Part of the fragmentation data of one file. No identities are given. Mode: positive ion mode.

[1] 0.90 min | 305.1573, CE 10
Major (>20%): 305.1569 | Minor (<5%): 80.9475 / 82.9445 / 135.0025 / 176.0654 / 265.0230 / 278.0909 / 124.8970

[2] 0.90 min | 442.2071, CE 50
Major (>20%): 58.0654 | Moderate (5-20%): 86.0967 / 234.9814 / 176.0659 / 87.9772 / 62.9820 | Minor (<5%): 200.0407 / 181.9914 / 71.9822 / 154.0864 / 253.0171 / 110.0714 / 313.1246 / 121.0648

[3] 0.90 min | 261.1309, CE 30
Major (>20%): 261.1309 | Minor (<5%): 86.0957 / 85.0276 / 80.9470 / 82.9441 / 84.0436 / 135.0023 / 99.0433 / 158.9636 / 233.0444 / 243.0034 / 200.9744 / 95.0848

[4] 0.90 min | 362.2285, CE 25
Major (>20%): 362.2284 | Minor (<5%): 99.0917 / 172.0968 / 235.1653 / 344.2176 / 154.0863 / 161.1282 / 197.1284 / 271.1654 / 215.1389 / 270.1814 / 274.1761 / 156.9483 / 245.1497

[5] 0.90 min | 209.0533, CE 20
Major (>20%): 209.0537 / 169.0357 / 125.0346 / 149.0234 / 191.0451 / 181.0971 | Moderate (5-20%): 186.9063 / 70.0653 / 95.0857 / 167.0452 / 81.0700 / 163.0503 / 190.1071 / 72.0809

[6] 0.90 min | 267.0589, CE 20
Major (>20%): 267.0586 | Moderate (5-20%): 76.0394 / 74.0602 | Minor (<5%): 248.0587 / 223.0122 / 161.0121 / 248.9917 / 137.0457 / 205.0018 / 56.0496 / 122.0270 / 57.0699 / 130.0862 / 95.0854

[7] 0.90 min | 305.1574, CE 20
Major (>20%): 305.1570 | Moderate (5-20%): 80.9475 / 82.9445 | Minor (<5%): 176.0655 / 200.9742 / 135.0024 / 124.8968 / 177.0689 / 86.0959 / 234.0644 / 121.1008

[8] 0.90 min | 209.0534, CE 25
Major (>20%): 169.0357 / 125.0346 / 149.0234 / 70.0653 / 181.0970 / 191.0450 / 209.0542 / 81.0700 / 95.0857 / 163.0503 / 100.0394 / 186.9063 / 192.1131 | Moderate (5-20%): 167.0453

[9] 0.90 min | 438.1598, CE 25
Major (>20%): 182.0789 / 302.1210 / 234.9815 / 143.0316 / 159.0278 | Moderate (5-20%): 226.0451 / 248.0270 / 259.9981 / 132.1021 / 275.9927 / 86.0966 / 421.0459 / 303.1246 / 394.9915

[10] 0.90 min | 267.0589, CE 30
Major (>20%): 267.0587 / 76.0394 / 74.0601 / 161.0121 | Moderate (5-20%): 56.0496 / 143.0015 / 117.0546 / 57.0700 / 84.0809 / 132.0113 / 95.0855 / 184.0426 / 99.0441 / 81.0699

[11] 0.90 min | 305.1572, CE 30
Major (>20%): 305.1571 | Moderate (5-20%): 80.9478 / 82.9449 | Minor (<5%): 135.0028 / 176.0656 / 124.8972 / 86.0963 / 200.9746 / 158.9639 / 121.1009 / 95.0851 / 158.9962 / 162.9912 / 70.0649

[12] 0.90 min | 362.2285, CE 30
Major (>20%): 362.2284 | Moderate (5-20%): 118.0862 / 235.1651 / 172.0968 / 154.0862 | Minor (<5%): 271.1654 / 161.1283 / 99.0917 / 228.1230 / 344.2178 / 245.1495 / 197.1285 / 215.1391 / 191.1390

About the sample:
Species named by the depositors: Homo sapiens
Project: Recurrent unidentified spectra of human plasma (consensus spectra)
